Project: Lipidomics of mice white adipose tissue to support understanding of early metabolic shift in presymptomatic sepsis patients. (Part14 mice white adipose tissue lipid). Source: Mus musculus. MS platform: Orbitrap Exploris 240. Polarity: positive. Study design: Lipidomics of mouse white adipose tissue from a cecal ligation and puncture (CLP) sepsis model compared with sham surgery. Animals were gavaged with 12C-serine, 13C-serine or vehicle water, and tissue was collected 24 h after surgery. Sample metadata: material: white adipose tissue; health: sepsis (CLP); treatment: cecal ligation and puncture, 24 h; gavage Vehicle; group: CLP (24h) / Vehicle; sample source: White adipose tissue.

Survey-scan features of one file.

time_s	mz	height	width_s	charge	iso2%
163	328.321	9.1e5	5	1	-
166	456.405	5.4e5	6	1	6
176	642.210	3.1e6	5	1	41
177	225.060	6.9e6	5	-	-
177	389.112	6.2e6	5	1	17
177	203.086	5.8e6	5	-	-
177	241.074	4.7e6	5	-	-
177	684.258	3.6e6	6	1	66
177	429.089	2.6e6	5	-	-
177	655.206	1.6e6	5	-	-
177	577.125	1.3e6	6	-	-
177	375.096	1.2e6	4	-	-
177	672.204	1.2e6	6	-	-
177	633.150	5.5e6	5	-	-
177	634.151	4.6e6	4	1	29
177	225.043	4.0e6	4	-	-
177	297.083	2.1e6	4	-	-
177	630.262	2.0e6	5	-	-
177	268.978	1.5e6	5	-	-
177	227.451	1.3e6	5	-	-
177	227.022	1.0e6	5	-	-
177	207.033	9.1e5	5	-	-
177	359.028	8.8e5	4	-	-
178	299.062	2.2e6	5	-	-
178	248.059	1.0e6	5	-	-
178	326.378	8.4e5	4	-	-
178	239.103	7.2e5	13	-	-
180	446.375	1.2e6	3	-	-
180	224.128	8.1e5	9	-	-
181	468.357	8.5e5	3	1	-
182	312.362	1.4e6	4	1	-
182	742.636	8.0e5	3	-	-
182	746.596	2.3e6	3	-	-
183	763.566	2.9e6	3	1	15
183	443.268	2.9e6	4	1	-
183	515.329	1.1e6	3	1	-
183	588.418	7.3e5	4	1	-
183	762.569	6.2e5	3	-	-
183	758.437	5.3e5	3	1	-
184	232.928	1.2e6	3	-	-
184	255.944	1.2e6	3	-	-
184	469.232	7.7e5	3	1	20
184	210.110	7.6e5	4	-	-
184	450.201	6.0e5	3	1	-
184	710.409	5.2e5	3	1	-
184	500.174	5.1e5	3	1	-
184	466.179	4.9e5	3	1	22
184	274.975	4.7e5	3	-	-
184	239.967	4.4e5	3	-	-
184	214.918	2.7e6	3	1	-
184	506.191	1.1e6	4	1	-
184	411.243	9.0e5	5	1	-
184	716.427	6.1e5	3	1	-
184	425.152	5.9e5	3	-	-
184	702.374	5.1e5	4	-	-
184	443.163	4.4e5	3	-	-
186	688.161	4.8e5	5	1	47
188	729.582	7.7e5	3	1	-
188	319.263	6.5e5	4	1	-
188	798.699	4.8e5	2	-	-
188	764.159	4.7e5	5	1	48
189	507.366	5.3e5	6	-	-
190	769.574	2.2e6	5	1	15
190	768.578	4.9e5	5	-	-
190	370.368	4.8e5	4	-	-
190	739.606	7.5e6	3	1	-
190	791.548	5.2e6	3	1	37
190	1121.866	3.2e6	3	1	29
190	359.316	3.1e6	4	1	-
190	341.305	3.0e6	3	1	-
190	770.535	3.0e6	3	1	15
190	818.566	2.8e6	3	1	-
190	741.093	2.6e6	3	2	-
190	397.272	2.4e6	3	1	6
190	1037.827	1.8e6	3	1	25
190	785.599	1.5e6	3	1	30
190	983.708	1.0e6	3	2	-
190	853.538	9.5e5	5	1	17
190	549.455	9.1e5	3	2	-
190	763.053	7.9e5	4	1	-
190	805.057	7.8e5	3	2	-
190	740.092	6.7e5	3	-	-
190	203.086	5.9e5	5	-	-
190	461.241	5.2e5	3	-	-
190	460.259	5.0e5	3	-	-
190	854.488	4.4e5	5	1	-
191	443.268	7.5e6	5	1	4
191	741.641	3.0e6	5	-	-
191	202.078	2.2e6	10	1	-
191	427.290	8.8e5	5	1	-
191	1120.869	8.3e5	3	-	-
191	679.519	8.2e5	5	1	-
191	1149.858	7.2e5	3	1	53
191	760.647	5.5e5	5	1	-
191	1090.738	4.3e5	5	1	-
192	763.566	6.7e6	6	1	16
192	746.595	5.9e6	6	-	-
192	762.569	1.4e6	6	-	-
192	694.483	1.0e6	5	1	24
192	765.608	5.1e5	6	1	-
192	371.240	9.4e5	7	1	-
192	690.140	8.0e5	5	1	45
192	210.110	6.8e5	4	-	-
193	396.232	7.6e5	7	1	-
194	614.143	5.2e6	4	1	41
194	511.257	6.8e5	4	-	-
194	533.381	5.7e5	5	1	-
194	528.428	5.5e5	5	1	-
194	783.663	4.8e5	4	1	-
194	593.158	1.2e6	4	1	35
194	798.700	4.9e5	3	1	-
195	550.235	3.7e6	3	1	35
195	429.089	2.5e6	3	1	17
195	505.177	1.3e6	3	1	21
195	449.115	9.7e5	4	1	-
195	770.669	7.8e5	4	1	-
195	564.251	5.2e5	3	1	30
195	630.171	3.4e6	3	1	45
195	658.203	1.7e6	3	1	45
195	635.129	1.0e6	3	1	42
195	686.236	8.7e5	3	1	38
195	672.219	7.8e5	3	1	51
195	523.097	4.6e5	3	1	-
196	537.148	5.1e5	5	-	-
197	554.176	8.4e6	4	1	31
197	519.139	5.1e6	3	1	28
197	447.099	1.7e6	4	1	32
197	559.131	9.9e5	3	1	29
197	575.105	7.7e5	3	1	46
197	596.223	7.4e5	5	1	39
197	391.285	6.3e5	4	1	-
197	464.374	5.4e5	4	-	-
197	415.037	5.1e5	4	-	-
197	582.207	2.3e6	3	1	30
197	503.108	1.8e6	5	1	24
197	524.130	6.7e5	3	1	36
198	611.168	1.5e6	5	1	41
198	656.226	1.5e6	4	1	26
198	778.211	9.4e5	4	1	59
198	568.192	8.4e5	3	1	37
198	507.103	5.7e5	3	1	31
199	521.118	1.4e6	4	1	37
200	631.195	7.5e5	7	1	-
201	416.373	1.7e6	4	1	5
201	409.271	1.7e6	3	1	7
201	430.389	7.5e5	5	1	-
201	393.298	7.4e6	3	1	4
201	259.190	4.6e6	3	1	-
201	593.158	1.4e6	3	1	37
201	444.405	1.3e6	5	1	-
201	840.158	1.0e6	3	1	63
201	241.180	9.4e5	3	1	-
201	388.342	6.7e5	3	1	-
201	295.263	6.7e5	4	1	-
201	263.237	6.0e5	4	1	-
202	690.139	7.7e5	3	1	42
207	355.070	1.0e6	4	1	19
207	371.101	8.0e6	4	1	17
207	723.588	6.7e6	4	1	12
207	478.178	6.3e6	3	1	26
207	362.298	5.6e6	4	2	-
207	297.082	1.5e6	4	1	11
207	299.062	7.0e5	5	1	18
208	593.158	1.6e6	4	1	20
208	656.226	1.4e6	3	1	16
208	521.118	1.3e6	3	1	29
208	431.068	1.2e6	4	1	31
208	670.242	6.6e5	5	1	-
208	611.167	5.3e5	4	-	-
208	684.257	5.2e5	4	1	21
208	649.124	4.6e5	4	1	-
208	429.089	4.6e5	4	1	26
209	630.171	4.7e6	3	1	43
209	538.145	2.6e6	4	1	34
209	595.135	1.2e6	3	1	39
209	658.203	1.6e6	4	1	41
209	635.128	6.4e5	3	1	41
209	672.218	6.2e5	4	1	43
209	651.101	5.6e5	3	1	46
215	546.407	1.6e6	4	1	7
215	473.318	9.1e5	3	1	8
215	584.451	4.4e5	4	1	-
215	566.176	3.6e6	3	1	36
216	368.425	2.3e6	4	1	6
216	299.062	1.6e6	5	1	13
216	297.082	8.3e5	6	1	-
216	580.192	8.1e5	4	1	30
216	559.074	6.3e5	4	1	38
216	503.107	5.1e5	4	-	-
218	478.178	8.1e5	3	1	26
218	355.070	7.5e5	4	1	20
219	723.588	6.4e6	4	1	13
219	362.298	2.9e6	4	2	-
221	562.402	4.7e5	4	1	-
223	476.329	3.8e6	3	1	-
223	504.360	3.0e6	3	1	-
223	560.423	5.9e5	3	-	-
223	546.407	4.6e5	3	-	-
223	459.302	4.1e6	3	1	-
223	518.376	1.8e6	3	1	-
